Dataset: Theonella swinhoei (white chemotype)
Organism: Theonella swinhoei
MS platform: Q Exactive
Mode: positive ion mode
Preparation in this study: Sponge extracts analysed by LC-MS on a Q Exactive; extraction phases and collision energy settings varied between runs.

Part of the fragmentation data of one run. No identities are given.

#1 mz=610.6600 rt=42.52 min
227.200 999
228.204 197
233.175 706
234.177 93
251.185 67
255.231 69
282.279 88
284.294 266
285.009 249
291.216 215
299.061 118
349.258 77
355.070 495
356.070 149
359.028 126
367.269 73
505.333 75
563.378 87

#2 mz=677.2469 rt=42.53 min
197.154 530
227.200 999
228.203 127
233.175 547
234.179 75
251.185 72
284.295 778
285.009 90
285.298 538
286.300 67
291.214 104
299.062 72
307.263 127
313.274 132
327.288 100
349.257 73
355.068 112
359.028 170

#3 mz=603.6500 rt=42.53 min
215.164 56
231.159 64
233.175 999
234.178 139
251.185 93
291.216 276
307.263 66
309.227 119
349.258 124
359.028 85
367.268 128
389.251 64
407.300 66
425.310 104
447.292 75
483.355 58
505.334 81
563.377 100

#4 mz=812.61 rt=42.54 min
175.133 57
199.169 923
200.173 123
227.201 999
228.204 161
233.175 30
311.294 70
359.029 22

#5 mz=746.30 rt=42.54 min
157.122 331
159.138 85
173.118 66
175.133 999
176.136 87
233.175 536
234.177 71
291.216 131
307.263 61
309.225 55
311.294 97
312.297 84
355.070 63
359.027 75
413.265 78
414.267 53
505.334 61
737.506 56

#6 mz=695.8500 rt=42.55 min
149.023 178
157.122 414
171.138 371
175.133 999
176.136 106
227.200 597
233.175 500
285.009 143
291.215 113
301.141 116
307.263 161
355.069 170
359.028 190
389.251 107
413.266 308
447.292 142
505.335 143
679.456 103

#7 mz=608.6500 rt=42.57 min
133.086 121
149.024 89
157.122 363
159.138 84
171.138 767
172.141 93
175.133 999
176.136 100
227.200 984
228.204 175
233.175 394
284.294 98
285.009 150
291.216 105
299.062 78
355.070 149
505.334 66
563.376 75

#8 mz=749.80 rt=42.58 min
157.122 346
159.138 93
167.034 57
173.117 61
175.133 999
176.136 102
233.175 519
234.178 76
291.216 119
355.069 86
359.028 63
363.940 86
447.294 54
505.335 65
563.377 60
621.418 76
679.460 77
737.502 82

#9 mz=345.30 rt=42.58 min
55.055 92
57.034 109
57.071 999
67.055 205
69.071 262
71.086 985
75.045 65
81.071 414
83.086 353
85.102 640
89.060 792
95.086 614
97.102 344
98.985 532
109.102 320
111.117 91
123.117 148
133.086 286

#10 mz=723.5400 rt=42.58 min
150.027 170
157.122 425
159.138 93
167.034 512
175.133 999
176.136 104
197.153 362
227.200 649
228.204 102
233.175 538
234.178 80
251.185 71
291.215 122
307.263 136
311.294 761
337.310 73
359.029 124
367.270 77

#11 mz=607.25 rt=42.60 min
215.164 61
217.105 51
219.211 45
227.200 999
228.204 119
233.175 664
234.178 88
251.185 91
255.232 90
291.216 164
307.263 56
309.227 76
309.277 70
349.258 77
355.070 46
359.029 48
367.268 105
425.312 52

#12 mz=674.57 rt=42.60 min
149.023 383
150.027 36
157.122 30
167.034 41
175.133 85
227.200 99
228.204 21
233.174 39
284.294 999
285.298 213

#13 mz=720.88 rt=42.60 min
149.023 386
157.122 356
159.138 98
175.133 999
176.136 102
197.154 364
227.200 674
233.175 529
234.178 71
291.215 135
307.263 84
355.070 107
359.028 156
447.292 94
505.334 100
563.377 122
621.419 110
679.459 124

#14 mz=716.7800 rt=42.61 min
149.023 310
157.122 330
159.138 96
175.133 999
176.136 90
184.073 71
227.200 590
228.204 91
233.175 528
285.009 95
291.216 125
299.062 80
307.263 197
310.310 130
355.070 107
359.028 158
621.417 68
679.461 65

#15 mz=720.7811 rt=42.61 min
227.200 999
233.175 946
234.178 130
251.184 97
291.215 276
299.061 85
307.263 136
309.227 119
349.258 109
355.070 154
359.028 225
367.268 135
413.266 119
447.292 111
505.333 109
563.377 110
621.418 112
679.460 140

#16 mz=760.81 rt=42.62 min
157.122 292
159.138 85
166.127 53
173.118 63
175.133 999
176.136 94
227.201 116
233.175 598
234.178 87
251.185 54
261.222 67
291.216 157
329.178 69
349.258 74
359.028 62
367.268 54
679.458 56
737.503 82

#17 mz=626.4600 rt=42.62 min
133.086 113
149.023 553
157.122 285
159.138 63
167.034 85
175.133 765
176.136 76
223.064 230
225.043 157
227.200 999
233.175 354
283.263 84
285.009 566
291.216 71
299.061 361
355.070 731
359.028 338
621.418 65

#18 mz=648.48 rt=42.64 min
185.153 183
227.201 595
233.175 999
234.178 129
283.263 719
285.009 338
291.217 279
299.062 230
307.263 327
309.228 145
309.278 132
355.070 570
356.069 233
357.066 138
359.028 419
360.028 126
361.025 141
505.333 129

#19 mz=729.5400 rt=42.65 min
157.122 387
159.138 92
173.117 60
175.133 999
176.136 94
233.175 529
234.178 76
285.009 68
291.215 110
301.141 223
307.264 79
355.069 96
359.028 112
413.266 565
414.270 173
621.419 59
714.377 73
727.496 64

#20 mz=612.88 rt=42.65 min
149.023 463
157.122 233
175.133 643
193.978 214
227.201 231
233.175 323
306.102 454
316.014 629
317.013 239
319.011 354
323.982 322
324.113 303
334.024 253
341.993 999
342.993 386
344.990 293
350.092 441
436.108 285

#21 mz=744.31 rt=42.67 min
157.122 265
159.138 76
175.133 772
176.136 73
227.200 45
233.174 343
291.216 87
299.062 51
301.141 207
302.144 52
311.294 999
312.298 324
359.026 66
413.266 829
414.269 253
415.273 56
505.331 45
737.500 49

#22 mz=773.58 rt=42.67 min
233.175 999
234.178 146
251.185 99
291.216 282
307.262 134
309.226 108
319.012 94
329.177 149
344.990 88
349.258 155
359.027 160
367.269 118
383.203 100
407.299 87
425.310 97
621.417 86
679.460 90
737.501 96

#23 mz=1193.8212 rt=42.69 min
149.023 999
150.027 322
151.028 79
167.034 120
168.037 36
171.005 102
189.016 134
301.141 440
302.144 72
413.266 949
414.269 252
415.272 21

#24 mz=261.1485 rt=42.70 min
57.071 182
71.086 170
121.029 48
149.023 999
150.027 102

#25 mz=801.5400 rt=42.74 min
167.034 820
168.037 166
169.039 22
171.005 30
189.016 49
222.991 24
241.002 25
279.158 37
301.141 260
335.117 61
353.126 128
354.130 23
413.266 999
483.133 32
577.379 24
595.257 26

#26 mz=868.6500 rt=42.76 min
121.029 49
133.086 55
149.023 999
150.027 79
157.122 203
159.137 40
167.034 111
175.133 292
193.966 64
211.977 133
233.175 165
235.976 43
255.934 23
273.944 23
285.008 25
299.062 22
359.027 72

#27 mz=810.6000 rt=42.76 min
193.977 64
199.169 882
211.988 46
227.200 999
229.009 82
306.102 117
316.014 135
317.014 48
319.011 47
323.982 69
324.112 63
334.024 55
341.993 225
342.994 81
350.092 89
436.107 74
437.108 48
446.222 45

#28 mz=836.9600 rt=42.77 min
175.133 466
191.179 173
199.169 930
211.976 136
227.013 445
227.200 999
231.211 213
233.174 230
255.008 130
255.231 221
303.268 166
357.018 390
359.028 106
363.940 185
396.363 142
397.366 226
415.376 101
820.687 101

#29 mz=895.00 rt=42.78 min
233.175 999
235.977 844
236.979 200
253.987 371
282.952 381
291.216 216
299.061 250
348.102 493
359.028 578
360.030 203
377.188 205
425.827 329
505.334 201
621.420 211
679.458 219
737.500 214
795.544 261
853.586 336

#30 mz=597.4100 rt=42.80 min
149.023 305
175.133 154
181.034 240
187.024 334
199.045 213
303.072 163
311.040 456
311.170 152
329.050 999
330.052 302
331.049 165
337.149 252
355.030 399
423.165 148
441.176 713
442.177 276
443.176 163
467.155 279
